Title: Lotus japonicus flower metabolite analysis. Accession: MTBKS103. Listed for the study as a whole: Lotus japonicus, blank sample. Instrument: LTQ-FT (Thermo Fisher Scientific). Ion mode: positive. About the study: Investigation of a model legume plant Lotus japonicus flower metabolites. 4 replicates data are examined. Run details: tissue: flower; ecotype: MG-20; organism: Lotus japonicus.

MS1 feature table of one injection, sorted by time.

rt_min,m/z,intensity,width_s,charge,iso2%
24.93,387.128,2.6e4,5,-,-
24.93,635.159,2.1e4,28,-,-
24.95,305.158,2.8e4,2,-,-
24.95,282.095,1.6e4,2,-,-
24.95,784.152,1.6e4,8,-,-
24.96,437.346,5.5e3,9,-,-
24.98,271.187,2.4e4,2,-,-
25.00,279.151,6.2e3,6,-,-
25.01,401.149,1.5e4,6,-,-
25.01,306.175,8.1e3,3,-,-
25.01,376.197,1.1e4,8,-,-
25.01,613.158,8.1e3,5,-,-
25.01,615.184,5.8e3,3,-,-
25.05,250.211,2.7e4,2,-,-
25.05,442.229,8.1e3,3,-,-
25.05,340.197,6.2e3,6,-,-
25.05,305.157,4.7e3,3,-,-
25.07,643.152,2.3e4,8,-,-
25.07,365.156,1.8e4,13,-,-
25.07,317.121,1.3e4,9,-,-
25.08,798.168,4.3e4,8,1,-
25.09,476.177,1.6e4,9,-,-
25.11,250.209,5.0e3,3,-,-
25.12,239.149,2.2e4,2,-,-
25.18,250.208,1.5e4,2,-,-
25.20,271.186,3.8e4,2,-,-
25.20,305.155,3.7e4,2,-,-
25.20,428.177,9.2e3,5,-,-
25.21,360.166,3.3e4,8,1,-
25.21,301.205,8.4e3,18,-,-
25.21,266.160,6.4e3,10,-,-
25.23,294.259,1.5e4,47,-,-
25.24,239.150,2.6e4,2,-,-
25.24,825.209,7.2e3,4,-,-
25.25,207.160,3.9e4,2,-,-
25.25,803.227,5.1e4,8,1,-
25.27,448.181,6.4e3,4,-,-
25.31,280.248,5.0e3,5,-,-
25.32,256.174,5.8e4,2,-,-
25.32,581.157,9.5e3,7,-,-
25.32,261.116,5.8e3,6,-,-
25.35,239.149,6.1e3,14,-,-
25.36,249.206,4.2e4,25,-,-
25.36,580.154,4.0e4,10,-,-
25.36,406.244,1.3e4,8,-,-
25.40,207.160,5.2e4,2,-,-
25.40,635.159,9.6e3,3,-,-
25.41,444.208,1.9e4,8,-,-
25.42,437.160,9.1e3,2,-,-
25.44,283.176,3.5e4,3,-,-
25.44,798.168,2.9e4,7,1,-
25.44,282.155,6.2e3,5,-,-
25.45,723.249,1.3e4,7,-,-
25.45,476.177,6.5e3,11,-,-
25.50,381.133,2.3e4,10,-,-
25.50,472.239,1.0e4,6,-,-
25.50,384.187,1.0e4,8,-,-
25.50,536.198,9.4e3,7,-,-
25.51,436.343,1.6e4,68,-,-
25.52,391.285,1.6e4,110,-,-
25.52,276.144,7.1e3,3,-,-
25.53,377.192,1.6e4,9,-,-
25.53,617.150,6.9e3,5,-,-
25.55,349.161,4.9e4,10,-,-
25.57,643.152,2.3e4,6,-,-
25.57,354.116,1.3e4,7,-,-
25.57,332.098,7.4e3,8,-,-
25.58,282.095,1.4e4,2,-,-
25.60,362.181,5.6e4,9,1,-
25.61,239.149,5.6e3,6,-,-
25.62,391.171,2.3e4,9,-,-
25.64,271.188,1.1e4,8,-,-
25.65,305.159,3.8e4,3,-,-
25.66,708.248,2.2e4,8,-,-
25.67,364.143,4.9e4,12,-,-
25.70,341.192,8.0e3,8,-,-
25.70,614.181,7.3e3,4,-,-
25.70,261.116,6.1e3,5,-,-
25.71,527.210,9.9e3,4,-,-
25.73,346.116,5.5e4,2,-,-
25.73,318.116,4.7e4,2,-,-
25.77,271.187,1.3e4,2,-,-
25.77,250.210,7.8e3,3,-,-
25.79,568.297,1.6e4,6,-,-
25.82,249.206,4.5e4,21,-,-
25.82,350.187,9.8e3,3,-,-
25.85,718.294,1.8e4,11,1,-
25.85,499.146,1.4e4,5,-,-
25.86,516.172,8.2e3,4,-,-
25.87,482.130,1.9e4,9,-,-
25.87,536.198,1.6e4,7,-,-
25.87,280.159,6.6e3,8,-,-
25.89,312.165,1.3e4,8,-,-
25.89,239.149,5.7e3,6,-,-
25.90,324.202,1.6e4,8,-,-
25.92,250.209,7.6e3,8,-,-
25.93,271.187,2.7e4,2,-,-
25.94,515.104,7.1e3,3,-,-
25.97,207.158,4.9e4,2,-,-
25.98,332.134,1.1e4,5,-,-
25.99,501.064,9.9e3,13,-,-
25.99,322.295,1.0e4,21,-,-
26.00,497.093,1.4e4,18,-,-
26.01,250.210,1.7e4,2,-,-
26.03,439.139,2.5e4,8,-,-
26.03,422.239,8.3e3,6,-,-
26.03,479.071,5.2e3,8,-,-
26.04,280.159,7.2e3,8,-,-
26.05,613.158,3.0e4,4,-,-
26.05,439.131,1.5e4,4,-,-
26.05,479.083,6.0e4,24,1,-
26.05,743.204,8.6e3,5,-,-
26.06,307.187,1.3e4,24,-,-
26.08,278.143,2.2e4,24,-,-
26.08,476.177,3.1e4,9,-,-
26.08,283.175,9.1e3,5,-,-
26.13,253.221,1.5e4,2,-,-
26.14,627.137,1.7e4,7,-,-
26.16,649.139,1.5e4,8,-,-
26.18,283.175,7.3e3,3,-,-
26.21,449.109,2.2e4,22,-,-
26.21,329.236,1.6e4,3,-,-
26.21,884.214,9.3e3,6,-,-
26.22,450.270,1.0e4,12,-,-
26.23,883.210,2.1e4,9,-,-
26.23,560.292,1.1e4,5,-,-
26.25,240.181,6.6e4,2,-,-
26.26,271.186,3.3e4,2,-,-
26.26,303.155,8.6e3,14,-,-
26.26,239.149,8.3e3,10,-,-
26.27,285.210,2.0e4,2,-,-
26.27,282.095,4.7e3,5,-,-
26.29,643.152,1.0e4,8,-,-
26.30,282.155,2.3e4,9,-,-
26.30,617.150,1.2e4,18,-,-
26.30,301.205,7.4e3,4,-,-
26.31,283.177,2.5e4,3,-,-
26.31,324.201,2.4e4,3,-,-
26.31,287.110,1.1e4,7,-,-
26.33,743.205,1.4e4,6,-,-
26.35,597.170,1.1e4,3,-,-
26.35,484.146,6.2e4,9,1,-
26.35,467.119,2.8e4,9,1,-
26.35,294.259,1.7e4,12,-,-
26.35,489.101,1.5e4,9,-,-
26.36,536.199,2.5e4,7,-,-
26.36,329.236,9.0e3,11,-,-
26.36,597.185,5.7e3,5,-,-
26.40,305.065,4.9e4,2,-,-
26.40,829.254,1.8e4,8,-,-
26.40,303.155,9.4e3,3,-,-
26.43,406.208,6.0e4,9,1,-
26.43,751.317,1.9e4,7,-,-
26.45,482.086,9.4e3,3,-,-
26.46,457.113,1.8e4,4,-,-
26.48,411.223,3.6e4,7,-,-
26.48,726.225,1.4e4,3,-,-
26.48,283.175,7.9e3,4,-,-
26.49,721.269,6.5e4,7,1,-
26.49,428.250,2.3e4,7,-,-
26.50,691.221,1.1e4,6,-,-
26.50,239.149,6.6e3,4,-,-
26.51,729.168,3.0e4,9,-,-
26.51,482.087,1.1e4,2,-,-
26.51,369.099,1.9e4,10,-,-
26.51,773.359,1.7e4,6,-,-
26.51,745.142,1.6e4,8,-,-
26.56,322.295,1.0e4,12,-,-
26.57,327.201,1.1e4,3,-,-
26.59,345.230,3.3e4,2,-,-
26.59,373.262,1.4e4,2,-,-
26.59,779.311,2.0e4,7,-,-
26.59,689.242,1.6e4,6,-,-
26.59,790.215,1.3e4,4,-,-
26.60,345.138,1.7e4,8,-,-
26.60,472.240,1.3e4,4,-,-
26.60,579.172,1.2e4,33,-,-
26.60,482.087,7.8e3,4,-,-
26.62,250.210,1.4e4,9,-,-
26.64,439.158,3.9e4,8,-,-
26.64,399.166,1.7e4,9,-,-
26.64,347.117,9.6e3,3,-,-
26.65,407.170,1.3e4,3,-,-
26.65,627.138,3.2e4,8,-,-
26.65,1253.313,1.9e4,4,-,-
26.65,370.171,1.0e4,5,-,-
26.66,440.162,1.0e4,5,-,-
26.66,253.220,7.6e3,7,-,-
26.69,649.139,2.0e4,5,-,-
26.69,382.136,1.7e4,10,-,-
26.69,278.143,1.2e4,17,-,-
26.69,239.149,5.8e3,5,-,-
26.70,386.088,1.5e4,9,-,-
26.70,610.177,8.9e3,7,-,-
26.70,383.129,5.8e3,3,-,-
26.71,373.263,7.8e3,8,-,-
26.73,329.236,1.7e4,2,-,-
26.73,635.159,9.5e3,5,-,-
26.73,307.186,8.4e3,5,-,-
26.74,285.210,1.6e4,3,-,-
